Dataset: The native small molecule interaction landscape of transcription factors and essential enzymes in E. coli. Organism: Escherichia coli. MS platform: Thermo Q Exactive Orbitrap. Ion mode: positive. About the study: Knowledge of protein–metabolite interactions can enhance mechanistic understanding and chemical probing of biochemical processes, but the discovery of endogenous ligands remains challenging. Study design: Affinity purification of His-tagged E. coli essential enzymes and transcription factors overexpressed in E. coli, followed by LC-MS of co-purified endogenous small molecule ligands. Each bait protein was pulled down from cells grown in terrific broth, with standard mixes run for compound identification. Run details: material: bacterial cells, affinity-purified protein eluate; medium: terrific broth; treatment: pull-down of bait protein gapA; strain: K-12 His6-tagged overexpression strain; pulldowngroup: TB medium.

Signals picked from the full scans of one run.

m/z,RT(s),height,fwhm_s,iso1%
186.911,59,3.1e6,6,-
352.831,59,2.9e6,4,-
390.826,59,2.7e6,4,-
228.901,59,2.3e6,5,-
456.798,59,2.2e6,4,-
244.870,59,2.0e6,5,-
164.930,59,1.6e6,5,-
245.099,59,1.5e6,9,-
119.120,59,1.4e6,19,-
304.027,59,1.3e6,4,-
458.795,59,1.2e6,4,-
344.019,59,1.2e6,4,-
120.940,59,1.1e6,6,-
409.990,59,1.0e6,4,-
188.909,59,8.1e5,5,-
515.955,59,7.8e5,5,-
449.983,59,7.1e5,5,-
279.080,59,6.2e5,5,-
416.876,59,5.5e5,5,-
272.891,59,5.4e5,6,-
141.102,59,3.8e5,9,-
289.125,59,3.7e5,7,-
225.070,59,2.6e5,6,-
314.055,59,2.3e5,8,-
449.199,59,1.9e5,7,-
292.875,60,1.6e7,5,3
332.868,60,9.6e6,5,-
398.840,60,7.4e6,6,4
124.109,60,5.2e6,34,6
438.832,60,4.0e6,6,-
334.865,60,3.2e6,5,-
504.803,60,3.2e6,5,-
376.858,60,3.0e6,5,-
460.840,60,2.1e6,5,-
200.125,60,1.8e6,8,-
246.068,60,1.7e6,46,-
136.112,60,1.7e6,9,12
270.893,60,1.6e6,5,-
610.767,60,1.6e6,6,-
544.796,60,1.5e6,5,-
354.876,60,1.4e6,5,-
606.822,60,1.4e6,4,-
438.857,60,1.3e6,5,-
440.829,60,1.1e6,6,-
522.840,60,1.1e6,6,-
506.801,60,1.1e6,5,-
690.803,60,1.1e6,5,-
203.088,60,9.9e5,8,-
378.855,60,9.1e5,6,-
500.858,60,8.9e5,6,-
628.804,60,8.7e5,6,-
650.786,60,8.6e5,5,-
588.786,60,8.6e5,5,-
266.896,60,8.5e5,7,-
774.785,60,7.6e5,5,-
672.768,60,6.6e5,5,-
584.838,60,6.5e5,9,-
372.860,60,6.1e5,4,-
858.768,60,5.7e5,5,-
546.794,60,5.5e5,5,-
650.759,60,5.5e5,5,-
311.067,60,5.4e5,6,-
129.052,60,5.3e5,8,-
484.819,60,5.2e5,6,-
375.161,60,5.2e5,8,-
712.784,60,5.2e5,8,-
189.073,60,5.0e5,12,-
942.750,60,5.0e5,6,-
160.979,60,4.9e5,6,-
215.089,60,4.6e5,7,-
668.821,60,4.6e5,5,-
880.750,60,4.5e5,8,-
796.764,60,4.2e5,5,-
612.764,60,4.0e5,6,-
734.766,60,4.0e5,7,-
333.151,60,3.8e5,5,-
267.081,60,3.3e5,6,-
778.731,60,3.3e5,5,-
568.801,60,3.2e5,6,-
205.103,60,3.2e5,7,-
800.713,60,3.1e5,6,-
233.944,60,2.7e5,10,-
652.783,60,2.6e5,7,-
142.966,60,2.4e5,12,-
211.054,60,2.0e5,5,-
286.060,61,4.0e6,41,-
332.915,61,3.7e6,6,-
372.907,61,1.9e6,7,-
266.943,61,1.8e6,8,-
173.078,61,1.7e6,9,-
416.897,61,1.6e6,7,-
217.104,61,1.6e6,9,-
130.957,61,1.5e6,23,-
544.821,61,1.3e6,6,-
171.062,61,1.2e6,9,-
310.933,61,9.5e5,6,-
247.114,61,8.8e5,9,-
339.908,61,8.2e5,10,-
226.951,61,7.8e5,6,-
694.749,61,6.5e5,6,-
478.897,61,6.4e5,6,-
394.915,61,6.4e5,5,-
457.996,61,5.9e5,28,-
326.053,61,5.8e5,38,-
303.140,61,5.8e5,8,-
1026.732,61,5.7e5,6,-
928.657,61,5.3e5,5,-
291.141,61,4.9e5,8,-
840.731,61,4.5e5,8,-
562.880,61,4.5e5,8,-
716.731,61,4.3e5,5,-
1194.696,61,4.3e5,5,-
646.861,61,4.1e5,7,-
1110.714,61,4.0e5,5,-
1216.678,61,3.1e5,6,-
1132.694,61,3.0e5,9,-
181.130,61,2.9e5,13,-
349.182,61,2.4e5,7,-
248.083,61,1.7e5,16,-
208.938,63,9.5e6,15,-
438.879,63,1.8e6,7,-
392.024,63,1.6e6,29,-
544.842,63,1.0e6,6,-
478.871,63,1.0e6,7,-
500.879,63,6.7e5,7,-
259.115,63,6.4e5,8,-
584.861,63,6.4e5,7,-
414.032,63,6.2e5,36,-
498.014,63,6.1e5,28,-
405.880,63,5.2e5,8,-
522.861,63,5.0e5,7,-
540.898,63,4.6e5,7,-
625.960,63,4.1e5,20,-
299.916,63,4.0e5,9,-
581.997,63,3.9e5,31,-
193.044,63,3.7e5,8,-
193.952,63,3.6e5,14,-
118.157,63,3.5e5,6,-
159.062,63,3.4e5,9,-
118.089,63,3.4e5,39,-
628.826,63,3.2e5,6,-
594.831,63,2.9e5,10,-
227.088,63,2.9e5,5,-
235.333,63,2.8e5,14,-
506.866,63,2.7e5,5,-
345.151,63,2.6e5,6,-
525.983,63,2.6e5,13,-
413.265,63,2.4e5,10,-
196.940,63,2.3e5,13,-
354.048,63,2.3e5,16,-
833.942,63,2.1e5,22,-
551.837,63,2.1e5,8,-
815.907,63,2.0e5,15,-
140.104,64,1.7e7,13,7
436.014,64,1.4e6,29,-
261.130,64,1.1e6,9,-
866.725,64,9.1e5,9,-
603.953,64,8.8e5,21,-
301.125,64,8.3e5,9,-
620.796,64,7.6e5,12,-
356.912,64,6.7e5,10,-
665.979,64,4.5e5,26,-
650.807,64,4.1e5,5,-
448.886,64,3.8e5,12,-
606.844,64,3.4e5,6,-
554.850,64,3.3e5,12,-
347.167,64,3.1e5,6,-
528.848,64,3.0e5,9,-
643.997,64,2.6e5,22,-
511.844,64,2.3e5,9,-
731.924,64,2.1e5,19,-
647.942,64,2.1e5,10,-
564.963,64,1.8e5,15,-
235.237,65,3.5e8,15,13
236.235,65,2.9e6,15,-
1052.756,65,2.6e6,10,15
950.738,65,1.2e6,8,-
358.917,65,1.2e6,17,-
370.043,65,1.1e6,31,-
442.900,65,9.5e5,14,-
541.978,65,7.9e5,23,-
946.792,65,7.6e5,12,-
1122.619,65,6.6e5,9,-
305.156,65,6.6e5,8,-
1202.682,65,6.5e5,8,-
1370.648,65,5.3e5,7,-
1388.683,65,4.9e5,9,-
445.872,65,4.5e5,9,-
118.088,65,4.4e5,15,-
1494.649,65,4.0e5,7,-
287.064,65,3.8e5,37,-
1308.646,65,3.6e5,9,-
1060.647,65,3.6e5,7,-
1184.645,65,3.4e5,14,-
888.710,65,3.2e5,10,-
202.933,65,3.1e5,7,-
793.924,65,2.8e5,16,-
190.953,65,2.5e5,13,-
1085.887,65,2.4e5,14,-
753.905,65,2.3e5,15,-
307.114,65,2.1e5,8,-
917.924,65,2.1e5,15,-
137.000,65,1.8e5,7,-
1191.853,65,1.7e5,12,-
921.870,65,1.4e5,12,-
1001.907,65,1.2e5,19,-
128.953,66,2.3e8,22,1
274.909,66,9.6e7,15,3
234.917,66,9.4e7,16,2
340.881,66,5.4e7,14,4
168.946,66,3.9e7,20,1
380.873,66,3.5e7,13,4
446.845,66,2.5e7,13,5
318.899,66,1.8e7,16,4
486.838,66,1.5e7,12,6
402.881,66,1.5e7,14,5
424.863,66,1.4e7,13,5
552.809,66,1.4e7,12,6
296.917,66,8.6e6,16,4
486.864,66,8.6e6,14,6
314.902,66,7.6e6,15,4
570.846,66,7.6e6,13,7
508.845,66,6.8e6,13,7
530.827,66,6.6e6,12,6
636.791,66,6.2e6,10,9
592.827,66,6.1e6,10,9
592.801,66,6.1e6,10,7
464.882,66,6.0e6,14,8
658.772,66,6.0e6,12,7
654.828,66,5.5e6,13,12
380.899,66,5.4e6,16,6
676.810,66,5.2e6,12,10
526.882,66,5.1e6,15,9
632.846,66,5.0e6,13,10
614.809,66,4.9e6,12,9
698.791,66,4.5e6,12,10
420.866,66,4.3e6,13,4
716.828,66,4.2e6,13,10
302.904,66,3.9e6,13,5
354.894,66,3.7e6,13,-
720.773,66,3.6e6,9,9
764.736,66,3.3e6,9,8
738.810,66,3.1e6,10,8
782.773,66,2.9e6,10,13
800.810,66,2.8e6,13,14
906.774,66,2.7e6,12,17
968.774,66,2.6e6,9,12
884.792,66,2.6e6,13,12
822.792,66,2.5e6,10,15
804.756,66,2.5e6,10,13
1136.739,66,2.5e6,10,15
698.764,66,2.5e6,9,-
954.683,66,2.4e6,10,11
1074.738,66,2.0e6,9,13
694.846,66,2.0e6,14,15
826.737,66,2.0e6,10,11
212.935,66,1.9e6,15,-
760.791,66,1.9e6,10,-
990.756,66,1.8e6,10,16
1158.721,66,1.8e6,9,25
742.755,66,1.8e6,9,-
136.112,66,1.8e6,9,-
1220.721,66,1.7e6,9,24
928.756,66,1.6e6,10,19
236.933,66,1.6e6,13,-
932.701,66,1.6e6,9,10
1180.703,66,1.4e6,8,11
1242.703,66,1.4e6,9,24
1012.738,66,1.3e6,9,12
910.721,66,1.2e6,9,-
1096.720,66,1.2e6,9,-
870.698,66,1.2e6,9,-
976.663,66,1.1e6,10,-
1326.685,66,1.1e6,9,22
316.920,66,9.7e5,13,-
554.825,66,9.6e5,10,-
1264.686,66,9.5e5,9,23
1034.720,66,9.4e5,10,-
1030.775,66,9.4e5,12,18
1016.655,66,9.2e5,8,-
844.773,66,9.2e5,10,-
1082.627,66,9.1e5,9,-
1056.702,66,9.1e5,10,-
1140.684,66,8.9e5,8,-
1348.666,66,8.8e5,8,16
1100.666,66,8.7e5,9,-
526.830,66,8.6e5,12,-
1304.704,66,8.5e5,10,-
1188.592,66,7.5e5,8,-
1228.586,66,7.3e5,7,-
1410.666,66,7.1e5,9,-
848.718,66,6.7e5,9,-
1078.683,66,6.6e5,10,-
1114.757,66,5.5e5,10,-
1144.629,66,5.3e5,12,-
1224.666,66,5.2e5,8,-
492.851,66,5.1e5,10,-
250.948,66,5.1e5,10,-
470.869,66,4.7e5,10,-
1294.556,66,4.7e5,9,-
1330.629,66,4.6e5,7,-
1162.663,66,4.6e5,6,-
1246.647,66,4.6e5,9,-
248.930,66,4.3e5,15,-
164.128,66,4.1e5,5,-
972.718,66,4.0e5,9,-
1038.664,66,3.9e5,9,-
1312.592,66,3.7e5,5,-
1392.629,66,3.6e5,10,-
1334.555,66,3.6e5,7,-
994.701,66,3.4e5,10,-
1454.627,66,3.4e5,8,-
844.722,66,3.3e5,9,-
889.745,66,3.1e5,6,-
1400.519,66,3.0e5,8,-
1250.591,66,2.8e5,9,-
382.889,66,2.7e5,10,-
1352.610,66,2.6e5,8,-
722.815,66,2.5e5,10,-
568.840,66,2.5e5,8,-
704.778,66,2.3e5,12,-
1414.607,66,2.3e5,5,-
806.797,66,2.2e5,7,-
1472.665,66,2.1e5,13,-
726.759,66,2.0e5,10,-
138.089,66,1.9e5,13,-
678.851,66,1.8e5,9,-
1023.888,66,1.7e5,10,-
252.927,67,6.0e6,16,-
548.864,67,5.2e6,15,8
358.891,67,3.4e6,13,4
408.868,67,2.8e6,13,-
342.897,67,2.5e6,12,-
610.864,67,2.0e6,13,11
448.862,67,1.8e6,12,-
514.832,67,1.4e6,10,-
778.828,67,1.3e6,13,-
398.884,67,9.1e5,12,-
386.886,67,9.0e5,13,-
1286.666,67,8.8e5,7,-
862.810,67,5.9e5,12,-
422.884,67,5.8e5,12,-
1432.648,67,5.8e5,9,-
1118.702,67,5.8e5,9,-
576.833,67,5.4e5,9,-
669.924,67,5.2e5,17,-
616.851,67,4.6e5,9,-
462.876,67,4.4e5,10,-
532.869,67,4.3e5,10,-
749.961,67,3.7e5,23,-
687.961,67,3.7e5,17,-
1206.628,67,3.7e5,8,-
598.815,67,3.5e5,8,-
709.942,67,3.4e5,14,-
638.832,67,3.3e5,16,-
660.814,67,2.9e5,12,-
682.796,67,2.6e5,10,-
784.814,67,2.5e5,10,-
744.796,67,2.3e5,12,-
1268.630,67,2.2e5,8,-
164.143,67,2.2e5,15,-
199.216,67,2.2e5,21,-
890.779,67,2.2e5,9,-
855.925,67,2.1e5,18,-
1440.518,67,2.0e5,7,-
700.832,67,2.0e5,12,-
594.869,67,1.5e5,10,-
606.020,67,1.3e5,13,-
353.035,67,1.2e5,26,-
186.109,68,3.7e6,27,9
150.127,68,1.3e6,16,16
128.993,68,3.0e5,14,-
464.855,68,2.4e5,12,-
604.956,68,1.4e5,9,-
563.960,69,1.3e6,23,-
116.143,69,1.2e6,16,-
939.907,69,2.3e5,9,-
775.888,69,1.9e5,8,-
393.028,69,1.8e5,15,-
178.158,69,1.5e5,11,-
497.989,71,1.2e6,28,17
476.007,71,7.5e5,25,-
771.942,71,2.5e5,20,-
250.891,71,1.6e5,6,-
409.990,71,1.3e5,8,-
382.904,71,1.3e5,13,-
371.046,71,1.1e5,21,-
432.017,72,1.0e6,29,-
1107.870,72,1.6e5,12,-
304.026,72,1.6e5,16,-
330.845,72,1.4e5,18,-
170.177,72,1.3e5,14,-
183.185,73,3.9e5,24,-
603.978,73,3.3e5,21,-
449.983,73,1.2e5,12,-
141.102,73,9.9e4,19,-
352.032,74,1.2e6,38,-
290.852,74,2.0e5,36,-
239.127,74,1.3e5,12,-
265.134,77,1.2e5,14,-
